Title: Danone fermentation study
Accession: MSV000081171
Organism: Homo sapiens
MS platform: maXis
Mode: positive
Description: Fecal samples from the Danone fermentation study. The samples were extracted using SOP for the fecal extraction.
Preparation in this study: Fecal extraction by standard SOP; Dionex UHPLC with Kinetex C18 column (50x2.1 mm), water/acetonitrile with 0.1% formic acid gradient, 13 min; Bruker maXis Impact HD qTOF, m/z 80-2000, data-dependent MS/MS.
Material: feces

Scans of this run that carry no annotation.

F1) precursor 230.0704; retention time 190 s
peak_mz: 100.9902 105.0329 106.0331 145.0155 149.0598 150.0622 160.9929 163.0258 164.0297 179.0028 181.0360 197.0117 198.0273 207.0523 211.0925 212.0960 215.0224 216.0291 225.0638 230.0699
intensity: 30 760 83 41 253 259 70 36 35 119 81 213 25 45 27 42 348 29 67 999

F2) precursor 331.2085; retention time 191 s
peak_mz: 105.0331 149.0587 150.0617 284.1063 329.1880 331.2082
intensity: 50 999 51 30 103 967

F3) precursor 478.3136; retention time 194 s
peak_mz: 89.0579 95.0477 103.0435 121.1042 133.0871 142.9939 149.0552 154.0517 161.1341 163.0343 233.0754 234.0931 247.0930 248.9552 251.1522 265.1408 265.2781 267.1531 279.1371 282.0641 302.0756 318.2019 335.1534 349.1379 442.3009 458.2544 460.3134 476.2393
intensity: 393 262 327 336 557 278 417 360 532 262 999 663 344 270 426 508 295 843 287 311 287 270 287 295 516 319 278 442

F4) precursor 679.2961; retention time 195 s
peak_mz: 166.0828 204.0637 297.1210 303.1310 315.1312 325.1153 337.1051 338.1103 357.1497 363.1420 365.1340 365.1967 366.1407 464.2162 474.1611 475.1588 490.1966 491.2045 508.2054 522.2238 523.2235 627.2473 628.2480 647.2667 648.2709 659.2706 660.2695 679.2950
intensity: 50 83 50 42 39 118 503 137 83 43 999 42 183 40 73 39 153 58 50 121 68 147 52 73 59 193 104 376

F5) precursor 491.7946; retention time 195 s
peak_mz: 89.0575 91.0649 105.0286 133.0825 144.0747 166.0886 177.1120 195.1207 210.1184 217.1077 221.1294 230.1416 232.1335 254.1430 255.1621 279.1635 281.1656 303.0380 306.1565 315.1731 378.1641 389.6622 436.9298 459.1432 469.7120 483.2754 483.7838 490.2918
intensity: 906 175 175 546 449 780 999 370 502 214 244 171 244 229 161 166 171 200 234 180 171 239 195 244 185 629 901 244

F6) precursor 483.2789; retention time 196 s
peak_mz: 87.0416 89.0581 121.0625 124.0760 133.0846 140.0665 144.0762 155.0997 159.0856 166.0866 171.1013 175.0950 177.1101 188.1034 190.1219 199.0830 199.1252 210.1207 221.1379 232.1250 271.0485 285.0679 285.1155 287.1740 349.1434 367.0461 481.1513 483.2744
intensity: 122 999 64 89 530 61 167 111 59 120 76 153 400 271 59 78 139 125 203 92 64 83 66 63 92 85 113 102

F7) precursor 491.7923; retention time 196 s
peak_mz: 89.0539 133.0844 133.1517 149.0597 166.0915 173.0509 177.1090 210.1167 232.1300 249.1424 254.1214 261.1493 277.0956 279.1616 283.0273 298.1751 362.1701 362.9991 368.2385 420.1261 421.1075 439.7544 471.3257 475.1165 483.2607 483.2880 490.2017 490.2351
intensity: 419 999 222 383 313 166 348 979 197 187 197 172 192 202 207 212 217 177 166 212 166 177 247 172 177 232 177 278

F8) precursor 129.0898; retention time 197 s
peak_mz: 84.0774 93.0672 111.0799 120.0040 129.0903
intensity: 58 55 91 123 999

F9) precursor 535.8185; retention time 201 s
peak_mz: 89.0584 124.0812 128.0583 133.0851 144.0697 153.0914 177.1123 188.1071 210.1197 211.1175 255.2858 265.2114 276.1583 303.1604 327.1309 337.1069 338.1232 341.6854 350.1757 376.0672 483.7777 516.3145 524.8299 527.3174 527.8126 528.3250 533.3438 534.2434
intensity: 559 178 168 574 173 168 322 198 173 247 163 163 163 168 247 658 168 173 163 188 178 163 237 208 999 188 272 341

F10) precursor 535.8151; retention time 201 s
peak_mz: 89.0556 124.0761 133.0871 155.0939 166.0891 172.0405 189.0442 190.0258 199.1191 229.0734 277.1034 283.1160 307.0864 325.1025 330.1201 337.1064 347.0342 347.1675 366.1331 411.1271 473.2324 488.1854 506.1924 512.9081 519.2848 527.2969 533.2950 535.8214
intensity: 773 688 829 594 688 415 434 358 452 490 330 500 377 330 339 603 339 405 386 339 349 386 368 368 377 792 396 999

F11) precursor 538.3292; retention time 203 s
peak_mz: 89.0576 102.0647 113.0579 133.0840 134.0904 146.0897 155.0980 175.0957 177.1106 178.1138 199.1019 199.1226 221.1395 229.1243 243.1471 247.0842 337.0970 338.1052 389.1162 398.2044 410.0965 435.1994 440.1113 459.1646 486.9814 498.4915 507.4924 536.3140
intensity: 999 135 128 848 124 232 234 110 463 130 117 171 344 83 158 137 160 155 97 92 90 101 95 95 85 130 99 108

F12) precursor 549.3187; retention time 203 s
peak_mz: 89.0578 133.0838 144.0780 166.0893 177.1099 188.1044 233.0774 337.1036 338.1075
intensity: 143 241 32 59 83 45 84 999 190

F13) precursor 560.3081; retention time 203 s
peak_mz: 87.0422 89.0592 133.0822 134.0675 147.0355 166.0859 210.1130 221.1367 227.1573 232.1332 247.1453 257.0823 274.1177 276.1517 303.1779 337.1074 392.0587 392.0906 458.0112 464.2482 524.1895 549.3174 549.8140 557.3027 557.8101 557.8313 558.3303 560.3106
intensity: 100 43 127 33 30 32 33 56 31 61 36 32 33 56 31 119 32 47 37 47 31 76 81 184 59 63 111 999

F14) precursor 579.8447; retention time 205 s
peak_mz: 87.0426 89.0583 107.0685 112.0080 129.0947 133.0847 144.0766 149.0974 166.0923 177.1122 179.0645 215.0832 230.1565 267.0371 267.1469 292.0798 337.1007 338.1087 365.1340 366.1365 547.1891 559.3242 568.2598 569.3573 571.3309 571.8369 577.3759 577.8655
intensity: 202 766 176 212 186 787 305 212 233 559 212 181 181 191 373 228 999 600 357 285 186 207 326 342 621 678 212 197

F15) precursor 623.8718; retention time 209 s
peak_mz: 89.0605 122.0620 133.0638 134.0716 177.1117 233.0771 235.1712 239.1515 254.1432 255.1490 263.9469 276.1550 277.0929 311.1272 338.1165 413.1047 416.0638 451.0546 477.9953 501.2290 540.0073 607.3038 612.8771 615.3586 615.8561 621.9018 622.0190 623.8738
intensity: 389 107 145 107 168 155 107 123 174 126 139 152 136 117 130 111 149 171 243 152 285 145 158 285 534 142 702 999

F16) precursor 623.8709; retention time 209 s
peak_mz: 81.0318 89.0582 128.0681 133.0884 136.0849 177.1132 196.0808 197.0148 232.1231 269.9378 283.1543 317.1319 337.1075 338.1050 365.0393 404.1270 437.2072 540.0004 608.1906 612.8796 615.3461 615.8539 621.3826 621.7512 621.9022 622.0261 622.3203 623.8710
intensity: 110 279 124 289 127 307 110 152 145 148 176 110 300 117 114 117 148 169 127 382 303 262 158 124 300 999 155 513

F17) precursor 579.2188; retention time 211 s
peak_mz: 83.0478 123.0445 131.0457 133.0853 167.0389 177.1082 181.0436 257.0803 267.1528 283.0325 301.1046 302.1049 303.1069 309.1873 319.1035 336.0857 337.1093 338.1072 355.2279 365.1384 366.1329 367.1475 372.1893 415.1682 495.6036 560.3893 577.3566 577.6483
intensity: 31 37 30 53 50 61 46 31 36 88 999 209 35 42 42 34 76 95 37 109 97 33 36 30 31 32 62 30

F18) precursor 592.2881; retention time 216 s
peak_mz: 120.0774 120.9554 136.0822 161.0933 161.1317 165.0887 255.2080 277.1891 283.1441 343.1664 344.1672 365.1381 375.1609 394.3103 395.3197 412.3162 485.2325 514.2648 515.2637 532.2715 532.3989 533.2759 533.3137 534.2757 574.2799 575.2783 589.3183 592.2932
intensity: 47 113 56 42 89 81 88 41 41 230 56 83 59 93 42 42 140 77 71 387 42 91 45 68 105 58 68 999

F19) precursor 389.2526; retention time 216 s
peak_mz: 147.0889 147.1142 149.0582 157.1015 163.0719 209.0072 209.0848 209.1267 227.1461 232.0613 242.0922 257.0803 285.1173 325.2481 337.1123 342.0796 343.2628 351.2337 352.1201 353.2461 354.2457 356.1854 371.2575 372.2543 373.1785 383.6910 387.2252 389.2504
intensity: 23 23 25 64 54 31 24 31 30 27 29 28 25 26 29 33 60 30 28 37 28 34 137 42 27 29 45 999

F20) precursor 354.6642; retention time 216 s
peak_mz: 99.0790 123.0396 136.9235 137.0571 145.0504 146.1063 147.9152 168.0828 172.9452 179.0700 213.9667 229.9438 231.1052 231.1387 231.1671 234.0644 255.2095 280.1577 295.1906 307.1542 313.1537 315.1785 319.7155 322.6504 343.1577 346.7310 352.1537 353.0742
intensity: 149 171 239 207 153 158 216 185 248 171 257 211 274 999 266 207 310 185 171 158 171 203 175 153 216 171 382 175

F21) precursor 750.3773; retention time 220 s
peak_mz: 81.0324 83.0485 107.0522 129.0694 151.0800 183.0601 257.1316 259.1028 300.8484 373.1652 379.1555 385.1863 456.3716 459.1130 469.5491 526.9774 534.7883 564.2207 609.1487 626.2818 636.3140 722.3685 740.6734 744.9356 745.1163 746.9208 748.3643 750.3810
intensity: 138 69 69 67 84 80 73 82 67 91 93 122 78 80 69 84 95 87 91 82 75 95 84 109 82 100 84 999

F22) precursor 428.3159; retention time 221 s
peak_mz: 89.0575 109.0628 116.0676 121.0997 125.0599 131.0826 141.0899 145.0507 161.1354 184.0744 185.1311 201.1099 241.1030 253.0931 257.9511 267.0840 270.0403 273.2222 285.0681 287.0252 297.1909 335.6716 356.2343 388.2591 393.1112 396.2920 409.2632 428.3141
intensity: 70 68 70 141 68 79 87 73 73 89 76 68 103 111 70 79 73 111 68 116 84 125 76 119 73 73 89 999

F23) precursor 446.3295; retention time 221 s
peak_mz: 128.0688 147.1149 156.0974 161.1332 255.2127 273.2202 428.3176 429.3184 430.3286 431.3282 446.3278
intensity: 65 31 31 60 37 123 999 297 155 32 176

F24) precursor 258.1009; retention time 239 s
peak_mz: 105.0321 106.0385 117.0892 139.0719 145.0678 154.0724 160.9917 163.0724 164.0789 165.0786 173.0475 177.0678 179.0012 182.9971 191.0579 197.0125 197.0833 206.0874 207.0539 209.0660 214.9868 215.0220 216.0251 233.0401 240.1304 241.1386 255.0517 258.1012
intensity: 222 34 40 24 48 59 152 139 146 24 31 33 318 25 48 389 274 98 29 63 21 608 47 22 44 24 28 999

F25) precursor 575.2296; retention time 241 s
peak_mz: 261.1094 262.1126 337.1050 338.1070 365.1378
intensity: 575 50 999 220 72

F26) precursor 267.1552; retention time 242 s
peak_mz: 81.0685 93.0710 96.0439 98.9735 99.0769 105.0307 114.0905 123.1018 137.0211 137.0959 141.0684 149.0605 149.0968 165.1238 187.1480 203.1118 207.0291 209.1730 213.1691 227.0462 231.1740 232.1902 233.1129 233.1473 238.8982 249.1883 259.0096 267.1571
intensity: 113 48 53 44 48 67 60 51 48 53 46 44 44 60 44 126 48 55 48 51 67 80 48 46 87 113 73 999

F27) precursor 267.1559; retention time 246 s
peak_mz: 105.0289 117.0573 149.0485 149.0986 151.1111 159.1158 168.1175 171.0284 185.0481 190.9636 191.1214 207.1579 209.1517 212.1169 213.0950 221.0733 235.8503 237.0560 238.1743 245.1347 248.2026 249.1926 253.0154 253.9867 267.1554
intensity: 26 16 17 18 21 17 28 17 15 17 22 28 22 16 17 31 15 17 17 22 22 27 15 31 999

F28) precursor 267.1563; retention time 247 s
peak_mz: 83.0854 105.0297 115.0471 117.0689 123.1330 128.0222 135.0681 138.0920 157.0624 186.0712 197.0612 207.1014 208.1487 209.1239 215.0299 220.8998 224.1898 248.2632 249.0412 254.0205 267.1560
intensity: 56 36 30 36 36 39 48 39 48 43 39 43 51 48 31 35 54 26 39 31 999

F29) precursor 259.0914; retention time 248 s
peak_mz: 81.0669 91.0731 115.0198 118.0825 137.0538 143.1103 149.0125 152.9265 153.0993 161.0961 166.1349 179.1359 187.0656 199.1672 209.0732 225.1417 231.0062 237.1516 247.1272 247.1505 252.0436 259.0933
intensity: 9 10 7 6 13 7 6 7 7 6 6 6 12 6 8 7 7 6 10 10 8 999

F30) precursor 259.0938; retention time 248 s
peak_mz: 137.0570 259.0933
intensity: 8 999

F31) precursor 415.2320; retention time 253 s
peak_mz: 97.0983 109.1028 117.0726 123.1133 125.0937 145.0271 149.0594 153.0791 167.1107 175.1113 181.0913 187.0694 189.1125 209.0563 227.1268 235.0661 246.1188 255.9509 262.1112 283.0214 285.0658 287.1924 295.0601 371.0342 390.0363 413.2448 413.3034 415.2272
intensity: 147 89 138 98 253 95 322 132 98 92 112 92 285 98 112 138 92 95 95 121 98 121 92 109 95 109 130 999

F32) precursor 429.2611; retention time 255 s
peak_mz: 83.0838 85.0676 121.0615 140.1087 143.0946 145.0259 149.0536 161.1279 163.0798 178.9994 217.0469 230.1208 249.1534 271.0634 273.0968 273.2263 289.1158 300.1153 335.0986 354.1829 381.2138 395.2294 412.2921 415.3419 417.8609 424.1965 427.2492 429.2625
intensity: 45 54 45 80 48 54 45 45 64 49 76 51 51 49 67 100 54 46 45 48 73 56 51 67 54 48 328 999

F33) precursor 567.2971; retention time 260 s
peak_mz: 133.0984 145.0986 148.0633 159.1179 163.1100 165.1263 175.1475 177.0642 203.1537 227.1418 263.1673 271.0871 317.2147 332.1023 333.1090 337.1059 449.2804 487.3431 488.3441 510.1677 524.9996 552.3150 558.3600 564.3394 565.0718 565.2924 565.3683 567.3008
intensity: 98 88 42 60 51 41 63 42 45 43 76 50 62 145 53 80 52 656 273 53 53 48 43 48 52 45 165 999

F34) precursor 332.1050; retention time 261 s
peak_mz: 105.0332 140.0112 149.0586 150.0632 159.0184 177.0285 298.2743 316.2749 332.1081
intensity: 117 190 999 144 32 266 45 73 827

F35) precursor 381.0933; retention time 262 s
peak_mz: 95.0445 98.9809 117.0684 123.1137 135.0473 149.0616 149.0970 171.1184 181.1621 183.1437 184.0770 185.1243 187.0052 188.1597 233.0785 245.1549 257.1415 271.1392 272.9525 283.0477 291.1219 303.1741 311.1050 339.1060 341.1099 354.1325 355.1828 381.0940
intensity: 87 105 74 99 74 96 102 78 81 118 78 81 152 127 254 81 81 78 102 84 87 102 84 121 102 124 87 999

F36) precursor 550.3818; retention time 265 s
peak_mz: 105.0365 111.0435 123.0376 131.0863 136.1279 144.0647 176.1674 220.0649 233.0809 235.1239 261.0985 283.6892 337.1013 338.1044 341.1578 392.1253 407.0580 471.3586 497.3456 498.3396 511.3364 529.2919 530.3790 532.3749 534.1596 547.3236 547.3761 550.3823
intensity: 43 45 45 97 44 60 61 51 118 47 49 49 999 227 43 47 57 85 55 47 69 56 43 78 48 61 44 210

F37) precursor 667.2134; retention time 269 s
peak_mz: 143.0857 175.0715 337.1039 338.1041 353.0997 353.2319 354.1027 355.1045 357.2809 482.1132 665.4155
intensity: 35 32 508 74 999 31 159 33 36 30 43

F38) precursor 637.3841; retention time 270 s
peak_mz: 151.0724 175.1141 211.0142 249.8861 261.1144 276.1404 289.1543 290.1693 291.1661 293.1790 303.1957 321.1807 321.2101 329.1850 337.1009 353.1859 373.1794 383.1137 422.3332 428.2818 431.9024 601.3613 602.3785 605.3393 619.3775 620.3730 635.4102 637.3841
intensity: 67 49 49 71 83 49 126 55 62 70 50 64 52 64 99 78 47 62 53 47 53 102 59 52 672 260 53 999

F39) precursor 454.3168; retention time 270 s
peak_mz: 79.0533 85.0263 91.0502 105.0331 121.1026 130.0638 140.0636 147.0454 157.0426 157.0993 163.1054 164.1525 168.0008 173.1304 197.1340 209.1159 223.1696 277.1730 285.1775 299.1631 301.1685 377.2442 419.2506 419.2860 435.3509 437.2089 451.0654 454.3133
intensity: 43 95 43 69 46 45 55 50 43 77 46 43 65 58 60 43 46 46 43 55 43 55 45 64 46 74 48 999

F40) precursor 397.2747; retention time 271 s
peak_mz: 105.0287 124.1208 135.0778 149.0609 187.0823 200.1167 201.1739 207.1729 217.1065 219.0879 225.1627 229.0722 229.2833 232.1141 266.1064 266.2262 276.1799 286.0880 295.2255 304.2213 335.2170 337.1004 345.2359 357.2763 366.9987 371.7009 392.1850 395.1103
intensity: 163 184 122 260 479 158 138 133 133 122 153 143 153 138 158 163 153 143 138 133 178 127 133 234 173 133 189 999

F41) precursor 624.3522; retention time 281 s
peak_mz: 85.0310 119.0473 146.1106 153.0886 160.9859 172.1143 188.0922 205.0738 220.1158 246.1145 298.1466 307.1829 311.1615 336.2231 337.1127 347.1104 386.1799 418.2024 465.2210 524.3028 540.0007 577.2472 605.3469 622.0291 622.3072 622.4033 622.4718 624.3561
intensity: 53 39 54 38 40 43 44 48 43 74 47 40 40 39 44 39 44 41 41 44 40 44 44 404 51 78 41 999

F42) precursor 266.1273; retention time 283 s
peak_mz: 89.0088 89.0216 108.9555 117.0049 126.0059 128.9864 140.0045 145.0842 154.0008 163.0072 163.1440 168.0327 172.9794 182.0306 191.0422 192.0343 193.1011 203.1813 205.0387 210.0667 219.0603 220.0612 221.0735 237.0679 238.0954 239.0786 247.0493 247.1204
intensity: 66 137 68 111 202 111 202 73 769 276 124 78 81 438 415 73 111 71 147 999 410 71 147 260 238 71 68 81

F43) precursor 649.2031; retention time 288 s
peak_mz: 335.0878 336.0903 337.1032 338.1057
intensity: 175 43 999 205

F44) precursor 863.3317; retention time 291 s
peak_mz: 137.0623 145.0273 150.0633 159.0814 177.0542 178.0579 203.1085 221.1148 227.1317 263.1213 325.1278 328.1603 340.1995 348.1517 371.1033 436.2506 475.2000 476.7989 493.2191 499.0383 542.7634 545.2664 597.6979 615.3661 710.0729 845.3225 849.4105 856.2114
intensity: 83 103 58 115 999 127 55 108 77 50 67 58 50 55 53 55 67 57 63 50 50 55 52 53 55 50 85 63

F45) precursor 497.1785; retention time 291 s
peak_mz: 85.0560 93.0656 99.0809 133.0889 135.1198 137.0575 150.0362 179.1497 184.0856 191.1321 213.0905 233.0760 250.7504 261.1088 327.1549 334.0938 337.1243 377.2335 382.1177 393.1845 413.1945 449.1789 477.3046 479.3055 479.3415 495.1696 495.2977 497.1827
intensity: 71 60 69 86 88 94 77 60 62 69 79 107 86 135 75 71 73 81 73 62 64 75 79 73 77 96 66 999

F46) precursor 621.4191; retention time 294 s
peak_mz: 103.0417 131.0506 212.1243 221.0850 232.1319 247.1702 251.0965 267.1678 296.1050 304.1215 307.0897 307.9113 308.1031 309.0773 312.1595 316.2917 328.3211 337.0941 393.9568 420.2246 457.1540 475.1072 517.2329 602.1348 618.3273 618.6396 619.3354 621.4207
intensity: 26 26 24 24 27 27 29 25 30 26 79 27 49 26 25 51 33 43 26 33 36 25 33 25 29 27 32 999

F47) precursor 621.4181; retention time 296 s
peak_mz: 117.0902 133.0866 138.0879 153.0943 157.0199 169.1373 175.1319 215.1800 233.0806 259.1724 289.1492 303.1245 337.0993 373.2580 380.6874 391.2860 403.6662 412.3471 413.2797 414.2695 425.2146 465.2446 507.2774 603.1986 619.3220 619.3746 619.4158 621.4197
intensity: 38 62 36 37 37 36 55 38 195 46 42 50 139 41 38 63 43 37 41 55 40 43 49 37 38 43 37 999

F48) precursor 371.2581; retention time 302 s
peak_mz: 119.0836 143.0859 145.1001 147.1154 148.1206 149.0546 157.0999 159.1154 161.1331 165.1274 169.1028 171.1184 173.1309 177.0540 197.1299 199.1459 211.1463 213.1645 217.1585 243.1378 245.1544 307.2415 325.2513 326.2572 335.2399 353.2470 354.2509 371.2592
intensity: 48 57 214 519 122 41 55 95 68 44 47 84 50 51 95 168 51 80 50 65 48 115 861 222 153 278 94 999

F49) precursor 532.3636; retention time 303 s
peak_mz: 117.0718 119.0813 140.1046 161.0949 161.1308 164.1024 171.1197 173.1331 255.2114 315.2300 394.3046 425.2699 425.3029 426.2983 443.1842 445.2234 454.3315 455.3346 456.3326 461.2009 472.3430 473.3497 514.3398 515.3493 529.3341 530.2825 530.3128 532.3643
intensity: 32 43 40 42 66 36 31 37 169 150 30 29 134 38 28 29 119 31 29 40 431 158 69 32 29 38 30 999

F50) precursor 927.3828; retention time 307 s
peak_mz: 119.0825 167.0833 170.1045 183.1107 205.0992 219.1146 305.1944 323.1982 365.2092 426.2389 437.1940 448.2108 454.9680 507.2395 627.2787 687.3014 747.3227 791.0016 807.3481 808.3472 867.2571 867.3705 868.3687 869.3732 923.0132 924.0165 925.0341 927.3843
intensity: 42 34 39 31 38 46 55 36 69 35 35 35 37 33 77 38 56 46 81 45 46 123 116 33 487 181 36 999

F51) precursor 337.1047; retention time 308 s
peak_mz: 123.1218 141.0247 233.1500 247.0843 255.0749 267.1488 335.2188 337.1043
intensity: 7 8 8 7 7 7 216 999
